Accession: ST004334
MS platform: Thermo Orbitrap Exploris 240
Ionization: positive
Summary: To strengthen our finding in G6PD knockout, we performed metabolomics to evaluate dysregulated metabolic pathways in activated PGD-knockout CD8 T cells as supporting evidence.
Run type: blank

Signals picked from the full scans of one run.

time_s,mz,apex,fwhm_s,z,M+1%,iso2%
299,758.221,4.1e3,50,-,-,-
299,163.995,4.0e3,10,-,-,-
301,121.101,3.8e3,37,-,-,-
303,227.656,4.4e4,8,-,-,-
303,181.038,4.1e3,14,-,-,-
303,184.186,3.9e3,23,-,-,-
303,137.107,3.6e3,25,-,-,-
305,158.117,4.8e4,78,-,-,-
305,375.181,3.0e4,29,-,-,-
305,246.102,2.5e4,25,-,-,-
305,160.133,2.4e4,66,-,-,-
305,124.112,1.3e4,60,-,-,-
305,377.179,1.3e4,29,-,-,-
305,140.120,1.1e4,42,-,-,-
305,359.169,1.1e4,35,-,-,-
305,331.155,1.0e4,33,-,-,-
305,285.113,8.4e3,79,-,-,-
305,244.086,7.3e3,19,-,-,-
305,329.139,6.5e3,31,-,-,-
305,448.822,6.4e3,87,-,-,-
305,384.218,6.0e3,68,-,-,-
307,339.160,5.2e4,27,1,12,38
307,357.170,2.7e4,29,-,-,-
307,311.128,9.5e3,41,-,-,-
307,402.228,7.5e3,37,-,-,-
307,378.059,6.3e3,122,-,-,-
307,313.144,5.9e3,33,-,-,-
307,184.176,5.9e3,48,-,-,-
307,214.039,5.7e3,68,-,-,-
307,328.935,5.1e3,122,-,-,-
307,263.083,5.1e3,37,-,-,-
307,307.113,4.3e3,35,-,-,-
307,192.038,4.0e3,39,-,-,-
308,382.847,4.8e3,79,-,-,-
308,138.992,4.6e3,31,-,-,-
308,180.033,3.2e3,12,-,-,-
310,142.158,1.0e4,27,-,-,-
310,294.996,4.0e3,72,-,-,-
310,392.900,3.7e3,16,-,-,-
312,282.888,4.3e3,8,-,-,-
312,398.850,3.4e3,23,-,-,-
314,208.154,2.9e4,31,-,-,-
314,335.869,5.2e3,108,-,-,-
314,202.926,4.0e3,37,-,-,-
314,252.122,3.7e3,25,-,-,-
314,346.160,3.5e3,18,-,-,-
316,144.986,1.6e4,162,-,-,-
316,319.895,7.8e3,139,-,-,-
316,376.061,6.4e3,129,-,-,-
316,288.896,6.2e3,139,-,-,-
316,163.011,4.5e3,23,-,-,-
316,212.127,4.1e3,54,-,-,-
316,644.494,4.0e3,14,-,-,-
316,195.039,3.8e3,21,-,-,-
318,265.886,7.5e3,137,-,-,-
318,163.995,5.5e3,31,-,-,-
320,413.266,5.1e3,103,-,-,-
320,196.169,4.9e3,23,-,-,-
320,229.050,4.4e3,74,-,-,-
322,348.176,3.9e3,35,-,-,-
322,157.080,3.4e3,18,-,-,-
324,270.315,4.7e3,19,-,-,-
324,342.974,4.2e3,41,-,-,-
324,527.434,3.7e3,29,-,-,-
326,267.884,6.7e3,99,-,-,-
326,181.038,4.5e3,27,-,-,-
326,278.931,4.5e3,62,-,-,-
326,169.133,4.3e3,23,-,-,-
326,189.010,3.4e3,19,-,-,-
328,125.953,1.9e4,142,-,-,-
328,191.163,4.3e3,31,-,-,-
328,324.030,3.5e3,37,-,-,-
330,128.957,7.0e3,77,-,-,-
330,240.188,3.6e3,21,-,-,-
332,195.118,1.7e4,47,-,-,-
332,122.099,8.0e3,23,-,-,-
332,200.183,4.2e3,76,-,-,-
332,293.947,4.0e3,35,-,-,-
334,226.159,5.1e3,122,-,-,-
334,164.911,4.7e3,133,-,-,-
334,128.070,3.7e3,14,-,-,-
334,294.873,3.7e3,8,-,-,-
336,166.979,1.2e4,108,-,-,-
336,348.842,5.9e3,118,-,-,-
336,227.035,4.7e3,37,-,-,-
336,214.064,4.4e3,17,-,-,-
336,157.079,3.7e3,12,-,-,-
338,308.850,7.8e3,91,-,-,-
338,242.878,6.7e3,93,-,-,-
338,338.253,4.6e3,14,-,-,-
338,375.861,3.7e3,16,-,-,-
340,122.099,7.4e3,12,-,-,-
340,125.070,4.6e3,14,-,-,-
340,283.185,4.5e3,12,-,-,-
340,322.998,3.4e3,17,-,-,-
340,182.947,3.4e3,21,-,-,-
341,226.904,1.2e4,99,-,-,-
341,332.868,8.9e3,87,-,-,-
343,195.117,2.0e4,102,-,-,-
343,292.876,1.3e4,95,-,-,-
